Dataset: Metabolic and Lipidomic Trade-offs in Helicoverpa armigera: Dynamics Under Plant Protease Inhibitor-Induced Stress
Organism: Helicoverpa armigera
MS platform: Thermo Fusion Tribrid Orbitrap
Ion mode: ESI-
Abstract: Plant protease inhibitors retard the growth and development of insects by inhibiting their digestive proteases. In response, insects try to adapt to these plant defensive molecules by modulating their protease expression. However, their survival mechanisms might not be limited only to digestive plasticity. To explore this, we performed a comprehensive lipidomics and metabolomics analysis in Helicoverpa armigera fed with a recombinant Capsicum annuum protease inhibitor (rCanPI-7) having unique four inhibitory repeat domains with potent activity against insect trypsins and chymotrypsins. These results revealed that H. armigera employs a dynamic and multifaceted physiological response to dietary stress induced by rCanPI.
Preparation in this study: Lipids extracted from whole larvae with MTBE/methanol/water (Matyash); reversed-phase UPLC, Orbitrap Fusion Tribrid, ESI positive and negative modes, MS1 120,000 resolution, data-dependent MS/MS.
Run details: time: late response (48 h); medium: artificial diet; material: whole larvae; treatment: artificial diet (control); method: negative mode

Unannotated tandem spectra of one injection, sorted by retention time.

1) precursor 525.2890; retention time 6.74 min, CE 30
116.9094(2),174.9556(2),233.1590(2),309.2800(52),383.4606(2),413.9394(2),465.3050(9),525.2892(100)

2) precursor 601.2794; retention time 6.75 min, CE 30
465.3042(100),533.2924(5)

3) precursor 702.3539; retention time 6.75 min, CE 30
100.9335(100),101.9334(33),133.9048(9),158.9751(25),159.9752(17),303.0116(10),303.1447(9),304.2522(9),388.1220(9),463.7332(10),633.9602(12),686.3113(10)

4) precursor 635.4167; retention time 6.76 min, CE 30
78.0020(63),82.0784(65),115.0907(70),127.1139(63),158.9759(100),186.2410(76),226.9651(72),339.8576(74),467.5031(73),547.8718(69)

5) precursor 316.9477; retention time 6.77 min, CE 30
112.9854(100)

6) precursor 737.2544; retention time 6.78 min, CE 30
274.8658(3),465.3040(100),533.2912(25)

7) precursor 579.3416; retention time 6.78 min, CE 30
99.9393(8),102.9567(100),104.9853(7),112.9851(28),121.8909(7),132.0564(9),170.9441(27),180.9731(15),238.9317(69),277.1224(26),447.2675(7),492.3647(8),508.5653(7),554.0434(7)

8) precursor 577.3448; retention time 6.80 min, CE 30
94.9864(9),103.8774(11),107.8771(10),145.1185(10),146.0819(13),203.9209(10),277.1229(100),304.9122(11),323.0689(11),465.3045(25),509.3312(43)

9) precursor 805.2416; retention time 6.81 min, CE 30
112.9853(6),150.0350(4),181.0973(5),236.0641(5),287.0717(5),323.7339(5),402.7557(5),406.9711(5),465.3044(100),533.2897(29),615.9882(6),647.6559(5)

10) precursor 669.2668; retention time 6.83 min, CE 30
126.9048(12),465.2660(3),465.3043(100),533.2919(4)

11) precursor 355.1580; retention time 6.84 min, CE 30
84.9385(20),99.9257(10),100.9335(26),116.9283(100),293.1583(10),311.1684(24),337.1476(4),355.1581(54)

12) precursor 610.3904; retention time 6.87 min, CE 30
116.9284(13),311.1682(9),355.1581(100)

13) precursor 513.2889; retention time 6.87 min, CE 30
104.9538(16),112.9850(7),226.0342(3),240.9285(7),297.2794(49),406.9816(4),444.0969(3),513.2888(100)

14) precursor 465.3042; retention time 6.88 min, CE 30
96.9599(16),465.3043(100)

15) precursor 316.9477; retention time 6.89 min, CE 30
112.9853(100),173.4871(3)

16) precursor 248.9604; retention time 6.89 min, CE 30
112.9854(100),173.4862(7)

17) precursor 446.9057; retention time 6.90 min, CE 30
146.9609(4),174.9559(100),242.9438(9)

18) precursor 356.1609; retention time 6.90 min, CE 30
84.9385(20),85.9384(15),96.0555(5),99.9256(44),100.9256(8),100.9335(24),101.9333(14),112.9715(4),116.9284(100),117.9285(64),134.8211(4),135.9014(5),245.9568(4),294.1592(17),312.1703(38),338.1510(9),356.1603(79)

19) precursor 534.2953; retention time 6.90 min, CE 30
215.1791(3),347.0021(3),350.8029(3),429.2700(3),465.3052(4),466.3073(100)

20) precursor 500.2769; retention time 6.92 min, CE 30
79.9567(4),80.9645(3),204.8671(3),270.7314(3),283.2640(19),284.2676(39),298.6891(3),310.6707(3),366.2774(2),445.7017(3),500.2768(100)

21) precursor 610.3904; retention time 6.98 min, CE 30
116.9285(13),311.1681(10),355.1581(100)

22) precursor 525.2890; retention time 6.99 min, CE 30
91.0446(4),112.9848(6),171.8041(5),174.9554(5),182.0890(4),192.7967(5),223.8789(5),261.1344(7),273.0980(5),276.0010(5),281.2483(7),309.2799(59),409.7007(5),465.3046(12),525.2896(100)

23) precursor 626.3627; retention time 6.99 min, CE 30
116.1189(43),116.9464(43),151.0393(100),164.1558(52),219.7858(39),237.7390(50),404.2271(45)

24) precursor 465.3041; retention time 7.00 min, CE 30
96.9599(16),465.3043(100)

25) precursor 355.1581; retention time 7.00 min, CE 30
84.9385(26),99.9257(11),100.9334(27),116.9284(100),225.2221(3),293.1575(11),311.1682(23),337.1477(5),355.1580(58)

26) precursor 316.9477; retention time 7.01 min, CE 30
112.9853(100)

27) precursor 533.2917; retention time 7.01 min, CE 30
96.9595(5),283.2640(5),465.3043(100)

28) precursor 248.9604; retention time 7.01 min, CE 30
112.9854(100),173.4835(3),173.4923(3)

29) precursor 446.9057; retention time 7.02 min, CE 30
146.9610(5),174.9559(100),242.9433(8)

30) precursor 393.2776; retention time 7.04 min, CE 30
81.8108(12),143.8924(12),173.4854(100),173.4946(30),175.3929(13),210.4844(15),210.8440(13),226.6411(13),302.7531(13)

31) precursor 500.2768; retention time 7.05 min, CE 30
119.0640(4),134.0793(7),283.2644(29),284.2681(47),454.4030(6),500.2766(100)

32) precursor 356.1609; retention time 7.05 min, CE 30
84.9386(26),99.9256(56),100.9335(25),101.9336(15),116.0667(12),116.9284(100),117.9286(61),168.8493(12),294.1609(21),312.1714(44),356.1609(66)

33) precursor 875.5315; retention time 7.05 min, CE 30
148.8104(30),148.8163(29),148.8221(40),148.8277(29),148.8346(100),148.8405(40),148.8461(29),148.8519(31),148.8688(25),162.1322(19),183.1841(20),271.1482(21),355.1787(27),397.1878(34),567.3303(32),573.6534(19),615.3536(93),696.8546(21),813.5035(26),875.5327(76)

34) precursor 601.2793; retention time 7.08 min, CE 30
205.7585(4),465.2663(4),465.3043(100),533.2939(5)

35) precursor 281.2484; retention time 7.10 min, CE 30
173.4864(4),281.2486(100)

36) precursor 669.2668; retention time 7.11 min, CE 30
245.7565(5),465.3045(100),527.1346(5),546.9371(5),548.8021(5)

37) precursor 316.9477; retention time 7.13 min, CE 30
112.9854(100)

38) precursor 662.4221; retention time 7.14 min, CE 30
116.9282(12),337.1835(9),381.1738(100)

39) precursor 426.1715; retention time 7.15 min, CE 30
80.9067(4),84.9382(5),99.9256(62),100.9335(100),116.9283(35),136.9366(5),144.9229(13),162.1766(3),328.4054(4),337.1840(12),356.8011(4),363.1619(5),381.1737(71)

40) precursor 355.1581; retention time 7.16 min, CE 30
84.9384(24),100.9333(16),116.9284(100),163.9227(11),311.1687(26),355.1570(47)

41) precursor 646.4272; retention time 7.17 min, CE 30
99.9255(10),138.1224(4),217.0980(5),281.2482(16),364.1710(100),424.3232(5),486.2865(5),646.4279(35)

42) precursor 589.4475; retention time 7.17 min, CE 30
112.9855(100),148.8073(4),148.8132(4),148.8189(5),148.8245(4),148.8303(12),148.8375(6),148.8428(7),148.8488(5),148.8548(4),171.1022(4),180.9729(30),248.9603(33),293.2119(4),295.2282(6),311.2231(3),316.9483(4),423.3269(3),571.4370(5),589.4471(33)

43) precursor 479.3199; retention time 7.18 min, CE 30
96.9599(13),479.3199(100)

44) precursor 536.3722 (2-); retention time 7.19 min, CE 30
86.8495(5),103.5745(4),121.8543(5),123.7262(4),128.0802(4),152.9954(8),173.4888(14),175.9423(5),176.1224(4),207.7493(4),289.5290(4),409.3808(5),424.1927(5),536.3720(100),541.1398(4),592.4225(4)

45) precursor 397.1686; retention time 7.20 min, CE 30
85.0822(5),100.9333(16),102.9332(8),105.1401(5),146.9229(17),147.8712(8),148.1288(5),149.0162(6),206.9654(5),253.0973(6),320.7809(5),333.2466(6),365.1787(100),370.9034(5)

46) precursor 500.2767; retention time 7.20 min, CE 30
109.0827(7),148.8074(12),148.8157(15),148.8236(17),148.8318(38),148.8403(15),148.8489(14),148.8566(10),283.2640(20),284.2676(43),327.7638(7),335.9600(8),407.6696(7),500.2765(100)

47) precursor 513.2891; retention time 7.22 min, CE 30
89.0632(3),104.9536(20),112.9853(5),113.0031(4),190.7694(4),195.2245(3),204.1036(5),245.7292(4),297.2798(53),513.2888(100)

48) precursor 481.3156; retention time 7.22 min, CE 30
94.9805(2),96.9599(8),98.9558(6),98.9641(1),123.0212(1),141.1259(1),151.0077(1),206.0558(1),223.0012(1),344.0193(1),409.3107(9),429.8300(1),444.2167(1),481.3216(100)

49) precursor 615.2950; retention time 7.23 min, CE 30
479.3199(100),547.3074(9)

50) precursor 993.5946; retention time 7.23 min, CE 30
87.9036(3),107.9039(3),121.9894(3),125.8309(3),177.0923(4),205.1602(3),208.1133(4),243.8561(3),277.1814(5),395.2437(100),408.0959(4),408.1357(5),444.4727(3),449.2550(6),455.2211(3),824.7255(4)

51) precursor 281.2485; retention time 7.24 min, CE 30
173.4905(1),281.2485(100)
